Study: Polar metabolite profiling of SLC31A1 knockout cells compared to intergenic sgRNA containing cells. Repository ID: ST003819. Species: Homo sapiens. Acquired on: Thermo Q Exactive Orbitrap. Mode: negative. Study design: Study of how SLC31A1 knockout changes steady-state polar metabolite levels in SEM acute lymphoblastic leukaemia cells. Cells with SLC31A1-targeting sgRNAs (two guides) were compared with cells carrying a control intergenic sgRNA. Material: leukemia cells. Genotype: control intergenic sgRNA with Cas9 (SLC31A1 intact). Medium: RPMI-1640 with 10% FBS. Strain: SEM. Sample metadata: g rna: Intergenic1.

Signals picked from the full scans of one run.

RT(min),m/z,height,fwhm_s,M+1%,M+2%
5.47,726.996,4.3e6,7,-,-
5.47,316.040,2.4e6,8,-,-
5.47,187.022,2.1e6,7,-,-
5.47,199.022,2.0e6,8,-,-
5.47,84.333,1.6e6,8,-,-
5.49,245.015,7.6e6,13,-,-
5.49,217.020,5.3e6,10,-,-
5.49,229.035,5.0e6,9,-,-
5.49,106.996,2.3e6,9,-,-
5.49,246.023,1.5e6,9,-,-
5.49,261.010,1.4e6,9,-,-
5.57,138.002,3.5e6,56,-,-
5.59,137.104,2.9e6,14,-,-
5.61,130.087,4.6e6,9,-,-
5.63,426.937,3.9e6,38,19,-
5.65,181.992,4.1e6,61,-,-
5.67,106.996,1.6e6,15,-,-
5.68,122.991,6.0e6,23,-,-
5.70,89.024,1.2e7,6,-,-
5.74,110.991,9.1e6,20,-,-
5.76,153.992,1.9e6,28,-,-
5.78,89.024,1.3e7,20,-,-
5.80,257.970,1.6e6,9,-,-
5.86,277.990,1.4e6,28,-,-
5.88,395.174,2.4e6,27,-,-
5.92,138.020,5.1e6,23,-,-
5.93,94.980,4.8e6,35,-,-
5.97,394.763,1.6e6,16,-,-
5.99,137.105,2.6e6,17,-,-
6.01,379.978,2.3e6,67,-,-
6.05,812.924,2.9e6,77,-,-
6.07,130.087,3.4e6,16,10,-
6.07,378.970,2.2e6,66,-,-
6.26,87.885,2.7e6,5,-,-
6.40,138.986,5.5e6,15,-,-
6.41,148.994,1.6e6,7,-,-
6.78,75.009,2.0e6,10,-,-
6.78,163.025,1.9e6,9,5,-
6.80,128.035,1.2e7,8,6,-
6.80,760.969,2.3e6,8,40,22
6.82,364.991,2.7e8,8,16,9
6.82,321.001,8.9e6,8,14,9
6.82,120.999,6.3e6,8,6,3
6.82,165.997,4.6e6,8,8,4
6.82,229.035,3.6e6,8,9,-
6.82,730.992,2.3e6,7,35,21
6.84,173.009,3.4e7,9,7,1
6.84,274.000,1.4e7,7,12,8
6.84,87.009,6.2e6,9,3,-
6.84,123.999,6.0e6,10,7,4
6.84,230.010,4.6e6,7,12,8
6.84,111.009,3.1e6,9,5,-
6.84,129.019,2.5e6,8,9,-
6.84,241.020,1.9e6,7,15,-
6.84,263.041,1.6e6,8,20,-
6.86,147.030,1.4e7,8,7,-
6.88,146.046,3.1e6,8,5,-
6.90,335.062,2.3e6,16,16,-
6.90,139.999,1.8e6,8,-,-
6.94,119.035,2.8e6,5,-,-
6.94,625.951,2.0e6,82,27,18
6.96,89.024,3.3e6,7,4,-
6.97,99.009,1.8e6,3,-,-
7.01,126.905,3.4e6,5,-,-
7.01,75.009,2.9e6,5,-,-
7.03,593.959,1.9e6,19,31,14
7.05,71.014,1.5e6,6,-,-
7.07,126.905,5.3e6,10,-,-
7.07,556.983,3.3e6,15,24,10
7.09,99.009,1.1e7,12,4,-
7.09,75.009,1.0e7,8,3,1
7.09,331.012,3.3e6,8,11,-
7.09,323.026,2.5e6,9,11,4
7.09,159.011,2.4e6,7,4,6
7.11,161.009,2.1e7,10,6,1
7.11,71.014,1.5e6,5,-,-
7.15,197.046,1.8e6,10,9,-
7.17,122.085,1.9e6,8,-,-
7.26,191.020,2.9e6,12,7,-
7.26,129.019,2.1e6,14,6,-
7.30,233.030,3.6e6,12,9,2
7.38,289.029,6.4e6,15,13,5
7.40,333.019,9.4e6,15,16,5
7.40,114.056,5.7e6,8,6,-
7.40,242.028,1.5e6,13,18,5
7.42,458.902,1.6e6,68,-,-
7.44,305.052,3.8e6,14,12,3
7.55,106.996,1.5e6,9,-,-
7.57,105.019,1.4e7,3,6,-
7.61,261.061,1.7e6,13,13,-
7.61,163.025,1.5e6,15,6,-
7.63,190.094,2.7e6,13,-,-
7.67,105.019,8.3e7,6,3,1
7.67,233.047,7.5e6,12,8,2
7.69,219.032,7.2e7,10,7,2
7.69,218.035,1.8e7,10,2,26
7.69,253.002,6.4e6,9,4,4
7.69,119.035,4.7e6,7,5,-
7.69,330.980,2.2e6,10,10,7
7.69,208.993,1.6e6,14,-,-
7.71,232.051,1.8e6,12,9,34
7.82,625.951,1.6e6,26,30,-
7.96,127.004,3.2e7,15,6,1
7.96,170.994,1.8e7,15,7,1
7.96,566.967,2.2e6,15,27,11
8.02,130.015,3.6e6,24,5,-
8.06,190.036,3.3e6,26,-,-
8.23,94.981,8.9e6,100,-,-
8.23,201.052,2.7e6,10,9,-
8.25,103.004,2.7e7,6,-,-
8.27,335.043,5.3e7,10,11,-
8.27,334.047,1.3e7,10,-,-
8.27,349.039,1.6e6,12,-,-
8.31,337.058,6.3e7,10,11,3
8.31,336.062,1.6e7,10,-,-
8.31,327.057,3.9e6,12,10,-
8.31,369.013,2.0e6,10,12,-
8.31,293.069,1.7e6,9,13,-
8.33,103.004,3.9e7,5,3,1
8.33,371.029,2.5e6,10,11,-
8.33,351.055,1.7e6,13,16,25
8.35,163.025,1.2e8,14,6,2
8.35,339.074,2.9e7,10,11,3
8.35,338.078,7.3e6,10,-,-
8.35,136.033,6.8e6,7,-,-
8.35,329.073,3.3e6,10,13,-
8.36,165.040,2.9e8,12,6,1
8.36,307.048,5.1e7,17,10,-
8.36,306.052,1.2e7,17,-,-
8.36,245.043,2.8e6,10,9,-
8.36,263.058,2.0e6,18,12,-
8.38,309.063,6.2e7,12,11,3
8.38,308.067,1.6e7,12,-,-
8.38,341.018,3.4e6,9,13,-
8.38,343.034,2.4e6,9,9,-
8.40,135.030,2.4e8,13,5,1
8.40,147.030,3.1e6,29,6,-
8.40,75.009,2.9e6,10,-,-
8.42,279.053,8.2e7,12,9,2
8.42,278.056,2.1e7,12,-,-
8.42,313.023,3.2e6,9,7,-
8.44,134.895,1.7e6,6,-,-
8.50,197.808,2.1e6,7,-,-
8.52,320.998,1.7e6,14,11,12
8.52,195.811,1.5e6,8,-,-
8.54,129.019,6.5e6,3,-,-
8.54,242.067,6.3e6,10,12,-
8.56,133.014,4.0e6,8,-,-
8.58,293.051,2.1e6,23,14,-
8.58,88.040,1.6e6,5,-,-
8.60,134.895,2.1e6,8,-,-
8.62,96.970,5.5e6,12,-,-
8.62,133.014,3.7e6,8,8,-
8.62,239.004,1.5e6,13,-,-
8.63,145.014,1.6e7,14,6,-
8.63,363.038,7.9e6,13,11,3
8.63,101.024,3.6e6,10,7,-
8.63,98.967,2.2e6,16,-,-
8.63,269.014,1.6e6,10,-,-
8.63,219.051,1.6e6,16,-,-
8.63,279.072,1.5e6,10,10,-
8.65,129.019,4.8e7,9,5,1
8.65,190.036,2.6e7,9,6,1
8.65,85.029,4.5e6,9,5,-
8.65,88.004,3.4e6,9,-,-
8.65,88.040,2.6e6,7,-,-
8.65,160.025,2.2e6,10,-,-
8.65,362.041,2.1e6,14,-,-
8.65,208.935,2.1e6,9,-,-
8.65,390.049,1.9e6,8,16,-
8.67,191.020,2.7e7,10,7,1
8.67,391.032,4.7e6,9,16,4
8.67,383.047,4.7e6,9,15,5
8.67,138.020,2.5e6,20,6,-
8.67,99.009,1.6e6,6,-,-
8.71,365.053,4.3e6,14,-,-
8.71,586.993,1.9e6,13,23,9
8.73,138.020,2.9e6,9,-,-
8.75,213.982,2.5e6,37,8,-
8.81,231.051,4.0e6,10,10,-
8.87,163.073,1.6e6,10,-,-
8.88,161.009,6.0e6,16,6,-
8.88,87.009,5.8e6,16,-,-
8.88,231.062,1.5e6,10,10,-
8.90,309.063,6.2e6,15,11,-
8.90,308.067,1.5e6,12,-,-
8.92,353.053,2.5e6,15,13,-
8.92,130.051,1.7e6,10,6,-
8.92,371.019,1.5e6,18,16,-
8.94,369.085,1.8e6,12,12,-
8.96,195.051,4.4e6,12,-,-
9.00,165.040,3.7e8,13,6,1
9.00,339.074,1.9e8,13,11,3
9.00,129.019,5.2e6,15,-,-
9.00,373.045,3.5e6,10,15,3
9.00,331.088,3.2e6,10,14,-
9.00,353.070,2.5e6,14,14,-
9.02,338.078,4.5e7,13,-,-
9.02,331.072,8.1e6,50,-,-
9.04,165.046,2.5e6,13,-,-
9.06,168.012,1.6e6,12,-,-
9.25,115.004,8.1e6,12,5,-
9.31,145.062,1.7e7,10,6,1
9.31,127.051,1.7e6,9,5,-
9.37,128.035,3.4e6,24,-,-
9.38,217.035,3.8e6,12,11,2
9.40,124.007,1.3e7,12,2,5
9.40,101.024,1.7e6,13,-,-
9.42,94.981,1.2e7,44,-,-
9.44,163.025,6.3e6,16,5,-
9.44,131.046,2.2e6,7,4,-
9.44,133.014,1.8e6,27,-,-
9.50,323.062,4.5e6,13,12,3
9.50,106.996,2.1e6,48,-,-
9.54,261.073,1.5e6,12,9,-
9.54,161.046,1.5e6,9,8,-
9.56,188.057,4.4e6,9,9,-
9.71,182.010,3.0e6,16,7,-
9.71,229.976,1.6e6,13,9,5
9.73,277.056,2.8e6,42,12,-
9.73,138.020,1.6e6,49,-,-
9.77,123.999,5.0e6,66,-,-
9.79,214.049,1.7e6,10,6,10
9.83,130.051,1.8e6,5,-,-
9.85,146.046,9.6e7,9,5,1
9.85,182.059,4.4e6,13,7,-
9.85,96.969,3.9e6,12,-,-
9.85,244.059,2.2e6,14,8,18
9.85,152.060,2.2e6,9,-,-
9.85,102.056,1.9e6,9,5,-
9.87,128.035,2.5e7,12,6,1
9.87,409.099,1.9e6,38,17,4
9.89,174.041,4.7e7,10,7,1
9.89,130.051,2.9e6,6,5,-
9.92,123.999,5.1e6,8,-,-
9.98,247.046,2.0e6,37,-,-
10.02,132.030,2.1e6,10,4,-
10.02,137.041,2.0e6,9,-,-
10.04,75.009,6.5e6,5,-,-
10.04,506.058,3.1e6,12,16,9
10.06,503.054,2.0e7,13,20,9
10.06,304.061,4.9e6,13,12,5
10.10,75.009,7.2e6,6,2,1
10.10,171.006,4.4e6,10,4,-
10.10,426.022,1.6e6,13,11,-
10.17,164.056,4.2e6,16,5,-
10.17,106.996,2.7e6,29,-,-
10.31,606.074,4.6e6,12,19,6
10.33,117.019,2.4e6,10,6,-
10.35,277.943,2.1e7,16,8,9
10.35,217.035,2.7e6,13,10,-
10.37,123.999,5.1e6,23,-,-
10.41,111.009,2.2e6,10,-,-
10.44,106.996,2.3e6,6,-,-
10.46,191.020,1.6e7,17,7,47
10.46,147.030,1.5e7,26,-,-
10.46,129.019,1.1e7,24,5,1
10.46,209.030,4.3e6,15,7,2
10.46,383.047,2.1e6,13,16,3
10.48,87.009,4.6e6,13,4,-
10.48,401.057,2.4e6,13,15,4
10.50,391.032,2.3e6,12,14,-
10.52,75.009,6.9e6,5,-,-
10.52,409.043,4.8e6,10,14,4
10.52,111.009,2.3e6,16,7,-
10.52,105.019,1.7e6,6,-,-
10.54,427.054,2.8e6,9,13,-
10.54,458.902,1.4e6,117,-,-
10.58,145.014,8.4e6,12,6,1
10.58,101.024,4.4e6,7,5,-
10.58,425.038,4.1e6,10,12,-
10.60,163.025,1.8e7,12,5,1
10.60,75.009,1.1e7,10,3,1
10.60,407.027,4.7e6,13,14,2
10.62,207.015,1.6e7,12,8,2
10.62,423.022,6.5e6,9,15,-
10.62,415.037,2.3e6,9,13,-
10.62,422.026,1.7e6,9,-,-
10.72,105.019,7.4e6,10,-,-
10.72,106.996,2.6e6,8,-,-
10.73,103.004,2.1e6,9,4,-
10.75,245.971,9.7e6,10,8,4
10.79,123.999,4.9e6,12,-,-
10.79,395.027,2.0e6,16,14,-
10.79,377.017,1.9e6,14,14,-
10.85,177.004,1.3e7,19,6,2
10.85,106.023,2.1e6,21,-,-
10.87,355.016,1.9e6,15,14,5
10.89,363.001,7.2e7,9,12,3
10.89,105.019,6.7e7,14,0,1
10.89,362.005,1.8e7,9,-,-
10.89,396.972,2.8e6,13,14,14
10.89,291.016,1.8e6,12,10,-
10.89,247.026,1.7e6,10,7,-
10.89,219.032,1.6e6,10,9,-
10.89,168.991,1.5e6,9,-,-
10.91,133.014,4.7e7,10,5,1
10.91,179.056,1.7e7,12,7,1
10.91,319.011,1.0e7,9,11,3
10.91,115.004,4.4e6,7,4,-
10.91,318.015,2.4e6,9,-,-
10.91,365.053,2.0e6,10,14,-
11.01,505.988,1.1e7,13,13,3
11.01,170.994,1.7e6,12,7,-
11.03,527.957,4.3e6,13,24,16
11.03,263.475,1.7e6,13,25,-
11.04,75.009,1.7e6,6,-,-
11.04,229.035,1.5e6,10,10,-
11.06,106.996,2.6e6,21,-,-
11.08,247.046,1.9e6,10,12,-
11.10,123.999,5.4e6,19,-,-
11.12,136.033,1.8e6,5,-,-
11.14,75.009,2.9e6,6,-,-
11.14,217.035,1.8e6,12,10,-
11.18,393.012,1.9e7,19,13,4
11.18,392.016,4.9e6,17,-,-
11.20,565.049,2.3e6,12,18,4
11.24,135.030,8.7e7,16,0,1
11.24,423.022,6.2e7,13,14,4
11.24,422.026,1.6e7,13,-,-
11.24,136.033,4.0e6,14,-,-
11.26,207.015,2.1e7,15,7,2
11.35,105.019,2.3e7,5,-,-
11.43,75.009,2.0e6,9,-,-
11.43,132.030,1.5e6,10,7,-
11.45,106.996,3.2e6,23,-,-
11.59,261.948,1.2e7,19,7,9
11.65,118.999,1.3e7,11,4,1
11.67,335.043,2.2e6,13,14,-
11.69,149.009,5.8e6,11,5,1
11.70,201.004,5.1e6,12,7,1
11.72,245.030,2.2e7,13,10,2
11.82,123.999,6.9e6,41,-,-
11.84,106.996,3.7e6,27,-,-
11.88,313.004,5.8e6,9,6,3
11.90,88.988,6.9e6,4,-,-
11.90,165.040,6.4e6,12,6,1
11.90,209.030,3.0e6,12,8,-
11.90,390.981,2.5e6,8,15,7
11.90,312.008,1.5e6,9,-,-
11.92,282.993,2.4e6,9,-,-
11.94,148.955,1.4e6,4,-,-
12.00,158.009,1.9e6,12,6,-
12.00,307.011,1.5e6,11,9,-
12.02,299.916,1.6e6,9,34,-
12.04,88.988,6.2e7,11,2,1
12.04,298.917,1.8e7,9,-,-
12.04,220.940,1.6e7,11,3,3
12.04,148.955,6.0e6,11,2,4
12.04,376.894,3.5e6,9,18,11
12.06,482.961,2.7e6,13,13,3
12.08,123.999,4.7e6,7,-,-
12.08,210.972,4.5e6,15,2,-
12.09,270.939,3.0e6,16,-,-
12.11,288.950,1.2e7,16,-,-
12.11,287.953,2.9e6,16,-,-
12.11,366.927,2.8e6,16,15,10
12.13,88.988,3.7e7,6,-,-
12.15,123.999,6.0e6,5,-,-
12.19,219.015,2.8e6,9,-,-
12.19,96.960,1.6e6,4,-,-
12.21,217.035,2.4e6,12,9,-
12.25,140.983,4.4e6,11,7,-
12.25,96.960,2.2e6,5,-,-
12.25,231.015,2.1e6,13,9,-
12.31,173.009,2.3e6,11,6,-
12.33,372.971,3.6e6,14,17,6
12.33,129.019,1.6e6,14,-,-
12.35,123.999,8.4e6,12,-,-
12.35,88.988,2.5e6,16,-,-
12.35,294.993,1.8e6,15,8,-
12.37,191.020,4.6e7,14,7,1
12.37,111.009,3.6e6,12,7,-
12.41,207.015,1.9e6,23,-,-
12.70,349.041,1.5e6,15,12,-
12.82,197.977,1.6e6,32,-,-
12.88,197.987,2.6e8,49,8,5
12.88,153.997,1.1e8,49,6,-
12.88,123.999,1.6e7,40,6,4
12.88,106.996,8.4e6,48,7,7
12.92,197.996,1.7e6,48,-,-
12.96,155.993,4.7e6,49,-,-
12.99,116.983,4.0e6,6,-,-
13.09,189.004,1.6e6,11,7,-
13.19,116.983,7.0e6,20,3,1
13.27,94.981,8.0e6,16,-,-
13.49,229.959,1.8e6,35,7,9
13.51,94.981,7.8e6,5,-,-
13.83,320.063,2.3e7,11,12,2
13.83,302.052,1.3e7,11,12,2
13.83,240.051,3.1e6,11,11,1
13.95,140.983,7.5e6,12,6,1
13.99,94.981,7.5e6,5,-,-
14.03,94.981,8.3e6,31,-,-
14.27,232.925,2.1e6,92,-,-
14.30,173.104,2.2e6,19,7,-
14.32,172.958,7.1e6,69,-,-
14.32,154.947,3.5e6,88,-,-
14.34,94.981,8.6e6,63,-,-
14.86,194.906,5.3e6,129,-,-
